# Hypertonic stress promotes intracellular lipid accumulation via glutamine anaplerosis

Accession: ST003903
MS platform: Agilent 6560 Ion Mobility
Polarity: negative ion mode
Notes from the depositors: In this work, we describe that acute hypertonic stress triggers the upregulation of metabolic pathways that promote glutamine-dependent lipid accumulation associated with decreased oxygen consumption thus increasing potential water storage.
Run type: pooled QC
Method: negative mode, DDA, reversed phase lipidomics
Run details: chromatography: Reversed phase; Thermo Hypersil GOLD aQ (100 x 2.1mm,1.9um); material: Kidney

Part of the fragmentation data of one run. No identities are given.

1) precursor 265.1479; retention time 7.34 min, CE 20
125.1574 [0.162], 159.9484 [0.233], 162.9790 [0.456], 164.1039 [0.183], 168.0015 [0.213], 178.9536 [0.142], 206.0761 [0.152], 216.9940 [0.939], 219.1435 [0.121], 265.1453 [1.000]

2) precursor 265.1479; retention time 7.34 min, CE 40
102.0212 [0.232], 113.8869 [0.248], 116.9874 [1.000], 178.8792 [0.229], 179.9269 [0.449], 209.9975 [0.223], 249.7474 [0.272], 249.9564 [0.223], 256.8018 [0.225], 256.8910 [0.396]

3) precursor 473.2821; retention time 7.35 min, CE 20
125.0585 [0.115], 185.0813 [0.069], 192.9851 [0.087], 230.9847 [0.093], 332.9981 [0.078], 348.9904 [0.045], 377.0040 [0.050], 434.0128 [0.071], 457.2555 [0.060], 473.2820 [1.000]

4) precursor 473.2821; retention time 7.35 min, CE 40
143.0732 [0.187], 190.9870 [0.277], 205.0235 [0.108], 205.1388 [0.082], 205.1603 [0.357], 209.1426 [0.161], 328.9808 [0.125], 401.1746 [0.096], 457.2555 [0.300], 473.2812 [1.000]

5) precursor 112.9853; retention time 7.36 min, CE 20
112.4905 [1.000]

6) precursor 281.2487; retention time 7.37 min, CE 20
114.0280 [0.030], 138.0086 [0.370], 138.1104 [0.044], 185.9934 [0.076], 233.9948 [0.808], 234.0251 [0.098], 234.0572 [0.037], 259.2143 [0.033], 267.0058 [0.034], 281.2520 [1.000]

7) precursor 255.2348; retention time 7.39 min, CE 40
129.9965 [1.000], 140.7408 [0.267], 222.8960 [0.068], 248.2532 [0.777]

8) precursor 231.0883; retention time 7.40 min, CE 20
104.0789 [0.060], 123.0119 [0.075], 137.1483 [0.300], 140.0089 [0.543], 140.9937 [0.611], 164.9964 [0.202], 186.1829 [0.135], 190.9896 [0.415], 212.2325 [1.000], 220.8297 [0.053]

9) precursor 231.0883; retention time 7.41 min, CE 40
102.9790 [0.667], 105.0531 [0.081], 140.9915 [0.504], 157.9234 [0.097], 169.1978 [0.280], 171.8218 [0.081], 176.8807 [0.162], 182.9810 [1.000], 191.2070 [0.089], 196.1615 [0.116]

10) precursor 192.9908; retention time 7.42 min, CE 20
109.0711 [0.284], 119.9616 [0.140], 126.1434 [0.181], 130.1062 [0.128], 142.9938 [1.000], 157.8142 [0.204], 165.9036 [0.102], 166.9936 [0.102], 169.8470 [0.894], 187.9280 [0.359]

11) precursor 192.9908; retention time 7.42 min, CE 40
110.0135 [0.481], 114.8984 [0.659], 121.1259 [0.419], 121.9960 [0.422], 140.8233 [0.359], 154.9232 [0.539], 159.1715 [1.000], 164.1662 [0.838], 172.8899 [0.419], 179.1210 [0.479]

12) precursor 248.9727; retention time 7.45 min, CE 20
131.1700 [0.022], 131.8802 [0.013], 135.0902 [0.046], 178.9877 [0.202], 205.0243 [0.012], 248.9723 [1.000]

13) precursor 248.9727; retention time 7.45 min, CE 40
128.7811 [0.137], 137.0213 [1.000], 137.0369 [0.250], 137.5787 [0.100], 138.3383 [0.076], 150.8394 [0.112], 244.6166 [0.301]

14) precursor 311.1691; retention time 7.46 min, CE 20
130.1658 [0.118], 182.9918 [0.141], 183.0125 [0.368], 183.0975 [0.095], 184.0201 [0.131], 242.9835 [0.071], 248.9823 [0.099], 249.2107 [0.131], 271.0229 [0.098], 311.1696 [1.000]

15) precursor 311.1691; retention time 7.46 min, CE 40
119.0497 [0.357], 161.8182 [0.027], 169.9999 [0.293], 183.0117 [1.000], 184.0179 [0.372], 184.0448 [0.033], 197.0252 [0.423], 212.8022 [0.079], 230.9899 [0.245], 278.8739 [0.030]

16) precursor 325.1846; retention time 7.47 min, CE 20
111.0774 [0.048], 116.8670 [0.021], 183.0111 [0.444], 184.0166 [0.049], 217.0035 [0.179], 217.0275 [0.181], 256.9837 [0.047], 264.9910 [0.108], 265.7991 [0.030], 325.1859 [1.000]

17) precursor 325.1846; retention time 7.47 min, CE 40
120.0950 [0.023], 137.9215 [0.015], 138.9779 [0.240], 178.9907 [0.146], 183.0133 [1.000], 183.0654 [0.012], 183.1639 [0.016], 183.2112 [0.019], 205.9064 [0.038], 261.0707 [0.043]

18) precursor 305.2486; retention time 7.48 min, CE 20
147.9160 [0.047], 159.0770 [0.658], 169.1526 [0.135], 175.0011 [1.000], 181.8315 [0.053], 234.2427 [0.125], 244.0414 [0.436], 287.9044 [0.068], 300.7454 [0.047], 305.2456 [0.795]

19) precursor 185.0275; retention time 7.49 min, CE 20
101.0859 [0.023], 113.9537 [0.023], 131.8889 [0.081], 133.1656 [0.023], 154.8420 [0.029], 170.0002 [1.000], 170.0582 [0.023], 180.0949 [0.031], 185.0280 [0.184]

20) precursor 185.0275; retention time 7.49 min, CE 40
102.2005 [0.340], 106.9753 [0.885], 121.1792 [1.000], 121.7082 [0.613], 130.5865 [0.613], 140.5140 [0.340], 160.5998 [0.758]

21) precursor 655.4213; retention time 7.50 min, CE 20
101.0235 [0.660], 120.9892 [0.754], 121.0275 [1.000], 155.1710 [0.652], 283.0388 [0.682], 326.0547 [0.543], 385.1323 [0.717], 446.3757 [0.541], 555.3222 [0.565], 655.4197 [0.710]

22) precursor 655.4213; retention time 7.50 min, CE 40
212.9823 [0.595], 238.9876 [0.404], 269.9943 [1.000], 277.1770 [0.420], 294.0316 [0.455], 296.0016 [0.401], 312.9921 [0.749], 325.1792 [0.626], 347.2178 [0.466], 433.0061 [0.461]

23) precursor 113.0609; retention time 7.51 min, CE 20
101.0884 [1.000], 102.3658 [0.616], 104.2913 [0.437], 104.8571 [0.620]

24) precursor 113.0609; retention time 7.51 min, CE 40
105.0493 [1.000], 107.3746 [0.337], 110.7880 [0.904]

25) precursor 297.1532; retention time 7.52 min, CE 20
123.0042 [0.351], 145.1053 [0.357], 164.9968 [0.585], 178.9932 [0.700], 179.0198 [0.067], 183.0135 [0.947], 183.0698 [0.056], 210.9609 [0.069], 268.1165 [0.395], 297.1519 [1.000]

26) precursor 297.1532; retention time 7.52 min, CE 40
119.0486 [0.341], 123.0416 [0.429], 123.0657 [0.055], 125.0173 [0.691], 183.0130 [1.000], 197.0246 [0.430], 222.9375 [0.047], 238.1544 [0.046], 277.1003 [0.087], 293.1965 [0.059]

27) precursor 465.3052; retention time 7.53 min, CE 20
101.0267 [0.052], 150.9939 [0.037], 180.0297 [0.011], 181.1555 [0.020], 283.9898 [0.036], 287.9880 [0.023], 323.0070 [0.066], 341.0043 [0.049], 406.9798 [0.044], 465.3027 [1.000]

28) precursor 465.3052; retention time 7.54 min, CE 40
111.0150 [0.019], 144.0071 [0.090], 167.0071 [0.047], 184.9927 [0.035], 211.0458 [0.177], 229.0822 [0.067], 232.2394 [0.114], 246.9987 [0.195], 249.9875 [0.146], 465.3029 [1.000]

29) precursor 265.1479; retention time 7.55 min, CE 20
123.9701 [0.079], 149.0089 [0.070], 157.8451 [0.057], 161.1023 [0.711], 163.0278 [0.045], 190.8177 [0.050], 196.2004 [0.092], 226.0107 [0.412], 230.7446 [0.055], 265.1453 [1.000]

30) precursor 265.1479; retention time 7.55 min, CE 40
103.9124 [0.292], 121.0660 [1.000], 121.1073 [0.047], 139.0712 [0.039], 153.9942 [0.070], 176.1139 [0.039], 184.8522 [0.044], 228.2796 [0.075], 234.9037 [0.036], 248.9733 [0.057]

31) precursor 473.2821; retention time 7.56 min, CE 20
115.0738 [0.041], 127.0340 [0.039], 159.0845 [0.069], 200.9917 [0.044], 283.1530 [0.064], 289.0032 [0.055], 328.9778 [0.053], 345.2264 [0.055], 458.2543 [0.039], 473.2811 [1.000]

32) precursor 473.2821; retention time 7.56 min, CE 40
170.0227 [0.094], 205.1574 [0.275], 251.2363 [0.287], 259.0010 [0.147], 264.9889 [0.174], 283.0005 [0.260], 329.1127 [0.090], 330.1054 [0.073], 457.2541 [0.595], 473.2809 [1.000]

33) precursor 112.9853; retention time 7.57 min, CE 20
100.6145 [1.000], 102.4854 [0.867], 105.7251 [0.653], 109.7220 [0.467]

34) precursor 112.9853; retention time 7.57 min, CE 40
103.5119 [0.545], 104.7539 [1.000], 104.8820 [0.546]

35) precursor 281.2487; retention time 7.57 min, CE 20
142.3291 [0.104], 204.4925 [1.000], 204.5467 [0.301]

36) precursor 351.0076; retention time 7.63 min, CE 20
128.9956 [0.369], 175.0129 [0.158], 177.0521 [0.363], 178.9924 [1.000], 182.9856 [0.980], 198.9974 [0.337], 216.9883 [0.747], 246.9956 [0.882], 247.0380 [0.267], 310.9962 [0.684]

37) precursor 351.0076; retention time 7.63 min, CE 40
119.1100 [0.099], 152.9951 [0.905], 178.9924 [1.000], 194.9904 [0.773], 206.9806 [0.389], 222.9961 [0.607], 240.9904 [0.252], 279.2340 [0.226], 290.9902 [0.384], 301.0590 [0.193]

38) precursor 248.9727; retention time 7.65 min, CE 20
140.9935 [0.241], 141.0586 [0.008], 187.1429 [0.008], 205.1641 [0.111], 205.1926 [0.011], 215.0588 [0.029], 219.0046 [0.024], 228.9861 [0.178], 244.7997 [0.010], 248.9714 [1.000]

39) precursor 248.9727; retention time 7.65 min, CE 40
109.1038 [0.215], 110.0719 [0.860], 137.9664 [1.000], 239.9946 [0.517]

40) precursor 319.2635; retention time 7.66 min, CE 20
123.0247 [1.000], 133.0257 [0.907], 135.0040 [0.769], 170.9893 [0.780], 201.9248 [0.189], 202.9902 [0.935], 231.0029 [0.525], 232.9812 [0.834], 301.0982 [0.732], 317.0714 [0.710]

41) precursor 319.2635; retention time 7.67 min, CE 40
110.9820 [0.130], 147.0252 [1.000], 183.2015 [0.115], 192.0099 [0.645], 198.0065 [0.101], 213.0193 [0.952], 245.9924 [0.453], 250.8805 [0.122], 293.9232 [0.108], 303.9798 [0.151]

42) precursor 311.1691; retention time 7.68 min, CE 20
150.0986 [0.247], 166.9941 [0.620], 176.9956 [0.296], 183.0097 [1.000], 211.1575 [0.173], 212.8385 [0.139], 222.0006 [0.188], 247.0035 [0.246], 250.9797 [0.252], 311.1705 [0.647]

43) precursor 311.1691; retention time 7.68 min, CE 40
102.9117 [0.027], 135.9726 [0.021], 183.0101 [1.000], 187.0152 [0.299], 202.9891 [0.334], 229.0209 [0.066], 245.0555 [0.030], 265.7878 [0.023], 307.2984 [0.023], 311.1672 [0.054]

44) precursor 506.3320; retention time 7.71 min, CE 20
112.9836 [1.000], 291.0043 [0.435], 294.0174 [0.318], 337.9811 [0.495], 340.9793 [0.400], 358.9904 [0.342], 363.0088 [0.337], 374.9853 [0.341], 428.9779 [0.434], 460.3305 [0.422]

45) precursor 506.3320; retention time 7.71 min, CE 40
191.0155 [0.397], 226.9910 [1.000], 231.0020 [0.588], 249.2301 [0.570], 257.0035 [0.710], 274.2600 [0.342], 284.9920 [0.270], 291.9795 [0.385], 339.0388 [0.542], 385.9765 [0.205]

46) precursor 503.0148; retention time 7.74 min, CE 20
113.0588 [1.000], 188.0815 [0.703], 216.9913 [0.653], 229.0075 [0.628], 235.0170 [0.653], 246.9969 [0.623], 306.2553 [0.620], 313.0284 [0.611], 339.0034 [0.746], 398.9842 [0.684]

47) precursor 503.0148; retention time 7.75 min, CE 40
116.9960 [0.866], 123.8899 [0.749], 145.0527 [0.880], 253.0099 [1.000], 288.9887 [0.681], 289.0091 [0.699], 298.9943 [0.573], 310.9909 [0.588], 335.9803 [0.629], 351.0076 [0.625]

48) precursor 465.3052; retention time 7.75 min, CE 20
229.8160 [0.014], 463.0455 [0.011], 465.3049 [1.000]

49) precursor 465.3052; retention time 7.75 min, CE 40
235.8429 [1.000], 235.9012 [0.056], 261.9878 [0.451], 339.2923 [0.289], 465.3120 [0.891]

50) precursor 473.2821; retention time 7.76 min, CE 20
112.9792 [0.082], 200.9982 [0.106], 245.1418 [0.056], 308.9607 [0.096], 309.9922 [0.064], 324.9949 [0.073], 332.9630 [0.055], 376.0050 [0.094], 402.7482 [0.057], 473.2828 [1.000]

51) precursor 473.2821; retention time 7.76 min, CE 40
169.0187 [0.101], 205.1572 [0.263], 206.0511 [0.040], 211.0124 [0.367], 254.9905 [0.344], 316.9837 [0.082], 326.0254 [0.178], 443.2311 [0.106], 457.2484 [0.563], 473.2815 [1.000]

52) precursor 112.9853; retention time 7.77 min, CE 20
112.5810 [1.000]

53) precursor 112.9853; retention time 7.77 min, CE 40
112.0983 [1.000]

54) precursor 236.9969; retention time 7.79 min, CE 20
107.9665 [0.053], 127.0392 [0.075], 128.9925 [0.845], 135.1752 [0.050], 140.0076 [0.053], 142.9896 [0.907], 162.0084 [0.068], 166.9892 [0.393], 168.9859 [0.299], 217.0012 [1.000]

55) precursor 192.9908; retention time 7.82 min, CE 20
100.0538 [0.075], 102.9293 [0.095], 102.9681 [0.150], 104.8678 [0.156], 128.9963 [1.000], 133.9974 [0.130], 137.9991 [0.081], 147.8822 [0.081], 153.0156 [0.837], 188.9018 [0.149]

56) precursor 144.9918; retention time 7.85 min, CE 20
107.9267 [1.000], 111.8481 [0.907], 112.9982 [0.601], 113.9872 [0.999], 125.8351 [0.600], 127.0205 [0.612], 135.0782 [0.700], 135.1267 [0.804], 138.9769 [0.709], 140.0775 [0.999]

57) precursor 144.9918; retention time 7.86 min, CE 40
101.0963 [0.738], 112.1093 [0.667], 116.1390 [0.748], 117.9746 [0.516], 119.9655 [0.518], 134.0663 [0.743], 138.8291 [0.443], 142.1891 [1.000]

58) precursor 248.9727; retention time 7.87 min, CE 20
150.8693 [0.071], 168.9718 [0.013], 195.8792 [0.024], 248.9747 [1.000]

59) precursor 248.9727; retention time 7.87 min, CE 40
185.5430 [0.579], 187.9566 [0.579], 196.1518 [1.000], 222.4395 [0.369], 240.3272 [0.316]

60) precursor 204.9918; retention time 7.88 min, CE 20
103.0281 [0.125], 114.0057 [0.083], 128.9957 [0.371], 135.0284 [0.072], 137.0035 [1.000], 141.0058 [0.740], 149.9355 [0.069], 175.1647 [0.076], 192.0010 [0.082], 202.1175 [0.076]

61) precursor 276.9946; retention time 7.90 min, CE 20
107.9303 [0.179], 131.9002 [0.126], 134.9409 [0.130], 163.9213 [0.244], 202.1472 [0.171], 248.9972 [1.000], 249.8298 [0.149], 263.9893 [0.157], 267.3204 [0.258], 274.9572 [0.177]

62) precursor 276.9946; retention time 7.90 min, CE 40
120.9690 [0.137], 137.8643 [0.118], 139.9706 [0.127], 152.9952 [1.000], 153.0095 [0.342], 186.1711 [0.202], 220.7729 [0.108], 233.0530 [0.196], 271.0967 [0.156], 274.0240 [0.118]

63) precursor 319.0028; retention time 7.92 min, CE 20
116.9958 [0.344], 154.9907 [0.375], 166.9940 [0.273], 167.9930 [0.365], 178.9961 [0.450], 183.9796 [0.421], 214.9899 [1.000], 238.9892 [0.434], 278.9850 [0.452], 298.9959 [0.206]

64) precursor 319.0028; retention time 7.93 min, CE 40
116.9921 [0.845], 126.9060 [0.143], 128.1009 [0.146], 131.9745 [1.000], 140.9977 [0.617], 178.9919 [0.905], 190.9955 [0.607], 198.9976 [0.815], 254.7445 [0.267], 315.7915 [0.242]

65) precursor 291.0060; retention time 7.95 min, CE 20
102.0844 [0.045], 162.9981 [0.655], 187.0019 [0.247], 202.9907 [1.000], 204.9904 [0.126], 223.0009 [0.177], 223.9290 [0.096], 255.0498 [0.040], 260.0434 [0.051], 285.2501 [0.061]

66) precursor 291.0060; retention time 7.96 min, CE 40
100.0004 [0.348], 108.0220 [0.868], 115.0699 [0.078], 116.9932 [0.941], 123.9977 [1.000], 126.1044 [0.090], 164.9969 [0.632], 166.9907 [0.658], 219.8391 [0.220], 281.9245 [0.184]

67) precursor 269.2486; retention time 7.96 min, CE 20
100.0073 [0.763], 163.1166 [0.059], 166.9942 [0.362], 181.1743 [0.055], 182.9879 [0.615], 183.0134 [0.070], 208.9993 [0.327], 220.0259 [0.151], 224.9937 [0.524], 269.2513 [1.000]

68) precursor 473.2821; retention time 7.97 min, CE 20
151.0745 [0.054], 247.1858 [0.031], 257.1092 [0.048], 293.7998 [0.029], 298.0207 [0.090], 349.0293 [0.075], 352.9845 [0.058], 434.0057 [0.106], 453.0399 [0.087], 473.2814 [1.000]

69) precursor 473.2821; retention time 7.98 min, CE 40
147.0043 [0.109], 183.0242 [0.199], 205.1620 [0.116], 217.0038 [0.131], 257.0045 [0.095], 265.0064 [0.131], 267.1104 [0.142], 269.0008 [0.162], 364.1252 [0.243], 473.2798 [1.000]

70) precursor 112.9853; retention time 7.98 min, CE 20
105.1564 [1.000]

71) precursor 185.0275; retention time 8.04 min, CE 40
105.8630 [0.646], 108.9513 [0.775], 108.9676 [0.582], 109.8714 [0.323], 127.0020 [0.582], 132.8489 [1.000], 145.8555 [0.453], 157.8011 [0.582], 163.0811 [0.517], 165.9574 [0.452]

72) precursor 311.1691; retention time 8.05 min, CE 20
114.8645 [0.112], 170.0002 [0.307], 183.0183 [0.221], 184.0207 [0.214], 197.0283 [0.191], 227.2335 [0.384], 241.1688 [0.085], 269.2115 [0.137], 308.1004 [0.067], 311.1688 [1.000]

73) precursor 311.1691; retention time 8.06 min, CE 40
103.9646 [0.012], 119.0463 [0.176], 119.0950 [0.026], 161.8093 [0.017], 164.8887 [0.022], 170.0051 [0.142], 183.0098 [1.000], 183.0473 [0.012], 197.8112 [0.047], 206.0361 [0.018]

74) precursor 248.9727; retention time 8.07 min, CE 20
148.8264 [0.007], 231.2519 [0.007], 248.9726 [1.000]

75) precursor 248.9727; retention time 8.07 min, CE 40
142.1757 [0.227], 148.0259 [0.318], 151.8874 [1.000], 210.7841 [0.953]

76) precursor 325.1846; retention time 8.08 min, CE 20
183.0038 [0.239], 184.0186 [0.394], 217.1058 [0.151], 235.1759 [0.030], 274.9916 [0.352], 280.9857 [0.138], 281.2465 [0.094], 304.9863 [0.056], 307.2192 [0.123], 325.1855 [1.000]

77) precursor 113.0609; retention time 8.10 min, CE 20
104.6146 [0.870], 106.4653 [0.746], 108.6983 [0.940], 108.8679 [0.994], 111.3082 [1.000]

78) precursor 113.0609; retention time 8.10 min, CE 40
101.8107 [1.000], 108.1544 [1.000]

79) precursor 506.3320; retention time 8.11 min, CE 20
102.9981 [0.632], 115.0374 [0.981], 267.9962 [0.856], 274.9992 [0.863], 282.0089 [0.634], 301.9911 [1.000], 341.0355 [0.880], 343.0049 [0.833], 398.0189 [0.810], 406.9966 [0.677]

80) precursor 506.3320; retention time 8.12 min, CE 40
123.0295 [0.681], 220.9821 [0.763], 233.8595 [0.703], 252.9895 [1.000], 255.0051 [0.986], 258.9977 [0.825], 261.0012 [0.997], 296.0124 [0.608], 297.9915 [0.636], 446.3631 [0.617]

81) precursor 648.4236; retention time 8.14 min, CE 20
112.9826 [0.234], 206.9665 [0.183], 220.9956 [0.180], 265.0097 [0.366], 321.9923 [0.195], 322.9835 [0.216], 326.9800 [0.159], 363.3272 [0.867], 548.9777 [0.238], 588.4015 [1.000]

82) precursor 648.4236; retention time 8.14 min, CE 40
110.0251 [0.361], 129.0898 [0.297], 132.9893 [0.353], 144.9905 [0.380], 183.9990 [0.369], 363.3242 [1.000], 371.2727 [0.331], 387.0266 [0.253], 395.9840 [0.297], 520.0544 [0.274]

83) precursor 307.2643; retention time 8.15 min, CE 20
201.9742 [0.027], 214.7499 [0.052], 232.1728 [0.057], 245.0881 [0.035], 246.9921 [0.480], 260.2397 [0.026], 261.8236 [0.070], 263.7396 [0.044], 297.0968 [0.035], 307.2607 [1.000]

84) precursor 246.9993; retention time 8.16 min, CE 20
105.8706 [0.150], 148.0429 [0.129], 158.0127 [0.138], 190.0180 [1.000], 203.1075 [0.522], 204.9062 [0.150], 218.8091 [0.212], 231.0510 [0.194], 240.0157 [0.803], 242.1747 [0.482]

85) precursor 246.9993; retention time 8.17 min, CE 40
102.0916 [0.112], 112.0357 [0.075], 116.9961 [0.643], 132.8889 [0.085], 149.9611 [0.097], 164.9333 [0.090], 178.9899 [1.000], 179.8523 [0.085], 214.0220 [0.266], 217.8998 [0.143]

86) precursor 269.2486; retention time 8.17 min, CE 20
127.5491 [0.860], 201.8188 [1.000]

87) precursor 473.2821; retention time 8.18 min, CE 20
211.0175 [0.074], 257.0604 [0.090], 300.8350 [0.068], 326.9848 [0.090], 327.2006 [0.096], 328.9756 [0.061], 369.0440 [0.067], 434.0478 [0.054], 457.2479 [0.053], 473.2833 [1.000]

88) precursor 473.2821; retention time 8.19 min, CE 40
104.8954 [0.109], 108.0174 [0.186], 136.0410 [0.246], 166.0382 [0.111], 205.1623 [0.347], 268.9788 [0.134], 291.9825 [0.206], 328.9823 [0.296], 457.2526 [0.224], 473.2839 [1.000]

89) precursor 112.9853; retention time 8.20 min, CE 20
101.7090 [1.000]

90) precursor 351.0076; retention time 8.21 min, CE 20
136.1040 [0.506], 196.9991 [0.255], 198.9992 [0.709], 208.9788 [0.195], 215.0115 [0.377], 238.9895 [0.924], 240.9875 [0.682], 290.9874 [1.000], 310.9902 [0.208], 320.3498 [0.399]

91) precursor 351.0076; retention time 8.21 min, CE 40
108.9916 [0.427], 109.9950 [0.180], 140.9979 [1.000], 141.0668 [0.210], 145.0070 [0.677], 176.9973 [0.854], 178.9902 [0.699], 242.9646 [0.128], 242.9873 [0.908], 290.9802 [0.155]

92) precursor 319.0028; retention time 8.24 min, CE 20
128.9978 [0.820], 148.9846 [0.615], 163.8449 [0.395], 194.9872 [1.000], 204.9903 [0.653], 232.9787 [0.175], 238.9924 [0.122], 259.0030 [0.911], 278.9722 [0.311], 280.9796 [0.157]

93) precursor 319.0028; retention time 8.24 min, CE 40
128.9906 [0.512], 135.0032 [1.000], 140.9978 [0.738], 152.0031 [0.249], 155.0092 [0.744], 175.1371 [0.110], 191.8565 [0.111], 199.0013 [0.819], 243.2851 [0.198], 281.7844 [0.291]

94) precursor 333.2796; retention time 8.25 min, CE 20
111.0065 [0.844], 133.1015 [0.253], 154.9397 [0.289], 164.9963 [0.737], 178.9953 [0.883], 217.9925 [1.000], 229.0113 [0.977], 249.0362 [0.362], 272.9782 [0.384], 333.2810 [0.305]

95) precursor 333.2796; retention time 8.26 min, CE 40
100.0091 [0.492], 118.9930 [0.231], 135.0029 [0.895], 178.9913 [1.000], 205.0027 [0.307], 206.9788 [0.510], 211.7898 [0.099], 279.1062 [0.056], 302.2365 [0.082], 311.1071 [0.123]

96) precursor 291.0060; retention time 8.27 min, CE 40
106.8639 [0.051], 116.9909 [1.000], 179.1536 [0.044], 185.1927 [0.039], 194.0200 [0.044], 197.0195 [0.120], 198.8390 [0.039], 210.1385 [0.045], 218.1757 [0.045], 248.0461 [0.521]

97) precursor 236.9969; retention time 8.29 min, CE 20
101.9616 [0.115], 111.9548 [0.138], 138.0350 [0.833], 166.9938 [0.633], 169.1212 [1.000], 185.2353 [0.115], 197.2538 [0.103], 214.9124 [0.623], 216.9890 [0.439], 221.8435 [0.247]

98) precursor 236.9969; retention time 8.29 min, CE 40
117.9784 [0.365], 133.0212 [0.250], 141.9353 [0.227], 147.0041 [1.000], 153.9165 [0.273], 156.1372 [0.386], 158.9929 [0.624], 167.9384 [0.433], 187.9471 [0.295], 188.2290 [0.434]

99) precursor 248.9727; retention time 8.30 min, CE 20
157.0881 [0.012], 178.9914 [0.274], 188.9975 [0.425], 203.1329 [0.019], 243.0838 [0.058], 248.9726 [1.000]

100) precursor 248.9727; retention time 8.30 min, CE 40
116.2662 [0.703], 141.1262 [1.000], 156.0721 [0.397], 166.6378 [0.300], 182.2803 [0.324]
